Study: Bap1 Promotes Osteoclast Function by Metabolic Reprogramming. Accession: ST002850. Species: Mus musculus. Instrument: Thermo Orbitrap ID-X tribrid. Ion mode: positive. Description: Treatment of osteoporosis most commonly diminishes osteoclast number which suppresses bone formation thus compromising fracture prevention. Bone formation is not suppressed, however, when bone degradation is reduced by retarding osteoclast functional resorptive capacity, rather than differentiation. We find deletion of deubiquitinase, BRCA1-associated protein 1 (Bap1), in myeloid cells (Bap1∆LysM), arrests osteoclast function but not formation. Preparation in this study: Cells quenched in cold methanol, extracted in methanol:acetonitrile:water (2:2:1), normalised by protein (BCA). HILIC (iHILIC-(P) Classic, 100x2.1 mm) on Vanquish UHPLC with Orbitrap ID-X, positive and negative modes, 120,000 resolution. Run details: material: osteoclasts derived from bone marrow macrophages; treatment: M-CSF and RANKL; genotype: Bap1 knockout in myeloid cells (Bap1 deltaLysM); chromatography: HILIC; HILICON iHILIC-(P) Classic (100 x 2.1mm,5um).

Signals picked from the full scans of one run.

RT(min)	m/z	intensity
7.03	244.166	6.4e3
7.03	181.097	4.0e3
7.06	450.019	5.2e4
7.06	362.156	1.4e4
7.06	152.057	1.2e4
7.06	506.014	1.1e4
7.06	319.161	1.0e4
7.06	323.055	1.0e4
7.06	381.108	9.6e3
7.06	192.088	7.7e3
7.06	162.076	7.3e3
7.06	213.095	7.0e3
7.06	186.124	4.4e3
7.09	748.298	6.3e4
7.09	103.131	2.4e4
7.09	109.076	1.9e4
7.09	238.038	1.7e4
7.09	233.113	9.3e3
7.09	168.077	7.6e3
7.09	115.070	4.5e3
7.12	142.027	1.5e5
7.12	124.087	8.3e4
7.12	104.071	7.4e4
7.12	432.220	4.1e4
7.12	191.066	1.9e4
7.12	322.070	1.9e4
7.12	770.280	1.4e4
7.12	562.154	1.4e4
7.12	414.161	1.4e4
7.12	552.283	1.1e4
7.12	191.104	1.1e4
7.12	109.028	8.5e3
7.12	241.155	7.9e3
7.12	162.009	7.4e3
7.12	127.050	6.7e3
7.15	717.704	3.6e4
7.15	368.524	1.1e4
7.15	942.109	9.2e3
7.15	263.053	8.9e3
7.15	111.080	8.3e3
7.15	99.044	7.4e3
7.15	137.071	7.1e3
7.15	269.211	6.1e3
7.15	161.082	5.7e3
7.15	173.082	5.6e3
7.15	150.078	3.5e3
7.18	146.980	1.4e5
7.18	451.167	1.9e4
7.18	202.109	1.2e4
7.18	437.134	1.1e4
7.18	348.140	1.1e4
7.18	97.040	6.8e3
7.18	402.271	5.9e3
7.22	218.125	4.5e4
7.22	88.076	3.8e4
7.22	123.067	1.6e4
7.22	234.145	1.4e4
7.22	338.076	1.2e4
7.22	330.073	8.1e3
7.22	149.071	7.6e3
7.22	136.112	7.6e3
7.22	220.925	6.7e3
7.22	325.113	6.7e3
7.22	130.123	5.2e3
7.22	164.930	5.1e3
7.25	104.071	9.5e4
7.25	522.203	4.4e4
7.25	346.041	3.3e4
7.25	469.050	2.2e4
7.25	112.087	1.7e4
7.25	611.090	1.3e4
7.25	527.158	1.2e4
7.25	70.065	9.6e3
7.25	152.107	9.3e3
7.28	115.087	1.3e5
7.28	148.060	6.8e4
7.28	268.103	4.6e4
7.28	243.026	3.9e4
7.28	127.073	3.0e4
7.28	261.037	2.5e4
7.28	111.067	2.0e4
7.28	219.005	1.9e4
7.28	262.140	1.6e4
7.28	283.019	1.6e4
7.28	506.283	1.3e4
7.28	554.078	1.2e4
7.28	920.347	1.2e4
7.28	304.162	1.2e4
7.28	190.119	1.0e4
7.28	273.037	8.3e3
7.28	142.948	8.3e3
7.28	111.080	8.2e3
7.28	261.156	7.3e3
7.28	143.118	6.8e3
7.28	108.081	6.1e3
7.28	188.070	5.6e3
7.31	532.187	5.0e4
7.31	296.098	4.8e4
7.31	223.075	2.5e4
7.31	106.053	2.1e4
7.31	329.157	1.3e4
7.31	708.256	7.6e3
7.31	150.091	6.5e3
7.31	234.206	6.3e3
7.31	94.065	5.4e3
7.31	297.242	4.7e3
7.34	124.087	9.3e4
7.34	631.150	8.3e4
7.34	338.065	3.2e4
7.34	298.097	2.3e4
7.34	658.021	1.3e4
7.34	303.048	1.3e4
7.34	232.140	1.0e4
7.34	148.087	9.7e3
7.34	333.086	7.7e3
7.34	153.077	6.7e3
7.34	102.091	5.2e3
7.34	164.107	4.8e3
7.34	275.171	4.1e3
7.34	254.175	3.5e3
7.37	589.044	8.9e4
7.37	611.026	1.8e4
7.37	142.086	1.3e4
7.37	494.019	8.7e3
7.37	168.077	7.3e3
7.37	320.079	6.6e3
7.37	587.972	6.4e3
7.37	109.065	5.3e3
7.37	360.140	4.9e3
7.40	567.062	6.6e4
7.40	422.036	5.5e4
7.40	651.096	3.1e4
7.40	230.186	3.1e4
7.40	545.276	1.2e4
7.40	255.159	7.8e3
7.40	97.028	7.2e3
7.40	262.151	7.1e3
7.40	141.102	6.4e3
7.40	346.124	6.1e3
7.40	153.102	5.5e3
7.40	193.122	4.5e3
7.44	930.120	2.6e4
7.44	250.093	1.6e4
7.44	248.113	1.6e4
7.44	244.191	1.0e4
7.44	344.168	8.6e3
7.44	952.101	7.6e3
7.44	126.091	7.2e3
7.44	336.202	6.4e3
7.44	126.103	6.1e3
7.47	727.123	1.0e5
7.47	287.146	4.4e4
7.47	365.062	3.4e4
7.47	147.113	1.8e4
7.47	126.066	1.4e4
7.47	153.041	1.2e4
7.47	363.852	1.2e4
7.47	247.140	9.1e3
7.47	188.128	8.8e3
7.47	187.108	6.5e3
7.47	135.055	5.6e3
7.47	91.016	5.0e3
7.47	157.097	4.9e3
7.47	441.271	4.5e3
7.47	227.139	3.8e3
7.50	291.130	7.3e4
7.50	216.171	3.8e4
7.50	204.134	3.2e4
7.50	442.043	1.9e4
7.50	166.086	1.2e4
7.50	133.063	1.2e4
7.50	464.025	1.2e4
7.50	402.021	1.2e4
7.50	298.137	9.2e3
7.50	201.160	7.8e3
7.50	101.060	7.7e3
7.50	160.087	6.9e3
7.50	164.082	6.7e3
7.50	225.135	6.2e3
7.50	150.066	5.8e3
7.53	91.029	6.8e4
7.53	234.077	4.7e4
7.53	408.029	2.0e4
7.53	98.073	1.4e4
7.53	172.116	1.2e4
7.53	415.205	1.1e4
7.53	163.098	8.1e3
7.53	250.051	7.2e3
7.53	295.190	6.3e3
7.53	492.241	6.2e3
7.53	138.103	5.5e3
7.53	72.044	3.9e3
7.56	123.055	1.5e5
7.56	272.043	1.7e4
7.56	262.238	5.6e3
7.56	234.206	4.5e3
7.59	104.071	8.5e4
7.59	197.176	6.1e4
7.59	645.411	1.7e4
7.59	323.156	1.6e4
7.59	464.235	1.5e4
7.59	538.084	1.1e4
7.59	497.259	1.1e4
7.59	442.146	8.7e3
7.59	146.165	8.1e3
7.59	136.112	5.9e3
7.59	80.049	5.9e3
7.62	604.384	9.3e4
7.62	427.095	5.0e4
7.62	920.346	3.0e4
7.62	283.019	2.7e4
7.62	261.037	2.4e4
7.62	307.122	2.1e4
7.62	98.984	2.0e4
7.62	225.016	1.8e4
7.62	127.039	1.5e4
7.62	243.074	1.3e4
7.62	459.085	1.2e4
7.62	243.026	1.2e4
7.62	329.157	6.5e3
7.62	105.954	5.5e3
7.62	214.253	3.9e3
7.65	422.036	1.2e5
7.65	426.991	3.9e4
7.65	448.973	1.1e4
7.65	419.188	6.6e3
7.65	121.076	5.5e3
7.65	139.123	4.8e3
7.69	277.103	7.0e4
7.69	111.080	9.8e3
7.69	169.086	7.8e3
7.69	177.096	7.7e3
7.69	114.103	6.2e3
7.69	100.112	6.2e3
7.69	179.093	5.4e3
7.72	302.054	5.3e4
7.72	324.036	9.3e3
7.72	405.199	8.5e3
7.72	295.150	8.2e3
7.72	391.182	7.3e3
7.72	405.173	6.3e3
7.72	384.771	5.9e3
7.75	263.087	1.2e5
7.75	654.186	6.5e4
7.75	327.596	2.1e4
7.75	285.069	1.8e4
7.75	268.048	1.2e4
7.75	109.101	8.4e3
7.75	330.073	7.8e3
7.75	386.131	6.8e3
7.75	981.131	6.4e3
7.75	153.066	6.1e3
7.75	313.176	5.7e3
7.75	401.248	5.3e3
7.75	300.202	5.2e3
7.75	155.081	4.5e3
7.78	126.022	1.2e5
7.78	148.060	1.1e5
7.78	147.076	8.8e4
7.78	130.050	7.0e4
7.78	136.062	6.8e4
7.78	348.070	6.8e4
7.78	130.109	4.9e4
7.78	268.104	3.3e4
7.78	162.112	2.6e4
7.78	887.335	2.2e4
7.78	310.113	1.8e4
7.78	415.212	1.7e4
7.78	274.092	1.3e4
7.78	892.289	1.1e4
7.78	347.167	1.1e4
7.78	233.124	1.1e4
7.78	306.093	9.7e3
7.78	111.080	9.5e3
7.78	100.039	8.3e3
7.78	212.128	7.6e3
7.78	220.925	4.9e3
7.78	94.065	4.5e3
7.81	249.072	5.1e4
7.81	205.118	2.9e4
7.81	238.038	1.7e4
7.81	870.308	1.2e4
7.81	164.920	1.1e4
7.81	441.264	4.5e3
7.81	172.097	3.5e3
7.84	508.003	8.1e4
7.84	142.939	2.9e4
7.84	510.194	2.3e4
7.84	505.257	1.7e4
7.84	133.063	1.5e4
7.84	167.081	8.6e3
7.84	680.480	8.0e3
7.84	386.999	7.7e3
7.84	271.054	7.4e3
7.84	115.075	7.2e3
7.84	198.953	6.8e3
7.84	519.314	4.7e3
7.84	173.165	4.6e3
7.84	262.165	3.8e3
7.88	340.081	4.5e4
7.88	529.973	2.2e4
7.88	652.170	1.5e4
7.88	262.888	1.4e4
7.88	305.146	1.3e4
7.88	587.619	1.1e4
7.88	415.205	7.1e3
7.88	570.999	6.4e3
7.88	108.081	6.4e3
7.88	92.039	5.6e3
7.88	161.082	4.9e3
7.88	344.228	4.9e3
7.91	170.118	3.3e4
7.91	228.196	2.2e4
7.91	440.763	1.1e4
7.91	319.161	9.9e3
7.91	269.211	4.5e3
7.91	119.086	3.5e3
7.94	948.213	9.5e4
7.94	947.963	5.8e4
7.94	684.256	3.0e4
7.94	758.572	1.5e4
7.94	759.173	1.3e4
7.94	715.651	1.1e4
7.94	864.032	9.2e3
7.94	715.795	8.4e3
7.94	99.092	7.4e3
7.94	944.476	6.5e3
7.97	404.025	7.7e4
7.97	590.090	7.6e4
7.97	484.277	4.5e4
7.97	444.032	4.1e4
7.97	766.065	1.5e4
7.97	758.973	1.4e4
7.97	372.545	1.2e4
7.97	337.172	1.1e4
7.97	715.507	1.1e4
7.97	102.091	6.0e3
7.97	163.133	5.6e3
7.97	136.112	5.3e3
8.00	262.140	6.8e4
8.00	693.197	2.7e4
8.00	141.113	1.5e4
8.00	320.109	1.3e4
8.00	101.107	9.0e3
8.00	333.213	8.0e3
8.00	195.088	6.7e3
8.00	834.422	6.5e3
8.00	126.103	4.9e3
8.00	171.121	3.3e3
8.03	290.146	1.5e5
8.03	277.103	2.9e4
8.03	777.883	1.7e4
8.03	259.092	1.6e4
8.03	313.064	1.3e4
8.03	823.929	9.9e3
8.03	194.104	8.5e3
8.03	444.257	7.6e3
8.03	157.097	5.1e3
8.03	154.097	4.4e3
8.07	74.096	1.1e5
8.07	263.087	8.3e4
8.07	68.128	6.5e4
8.07	245.077	4.2e4
8.07	796.907	3.4e4
8.07	234.077	3.3e4
8.07	173.478	3.2e4
8.07	711.127	3.1e4
8.07	706.226	2.5e4
8.07	778.135	2.5e4
8.07	618.073	2.2e4
8.07	706.369	1.9e4
8.07	309.166	1.8e4
8.07	705.940	1.7e4
8.07	618.199	1.6e4
8.07	823.595	1.6e4
8.07	777.633	1.5e4
8.07	428.037	1.5e4
8.07	657.123	1.4e4
8.07	617.823	1.3e4
8.07	291.082	1.2e4
8.07	306.093	1.2e4
8.07	250.051	1.1e4
8.07	134.045	1.0e4
8.07	139.050	8.9e3
8.07	399.145	8.4e3
8.07	454.203	7.8e3
8.07	87.067	6.8e3
8.07	212.102	6.5e3
8.07	165.102	3.8e3
8.10	249.072	1.1e5
8.10	212.092	2.6e4
8.10	706.082	1.7e4
8.10	200.176	1.4e4
8.10	137.071	7.1e3
8.10	209.154	6.8e3
8.10	617.697	6.4e3
8.10	154.086	6.1e3
8.10	133.076	4.9e3
8.12	68.129	1.6e5
8.12	176.971	8.0e4
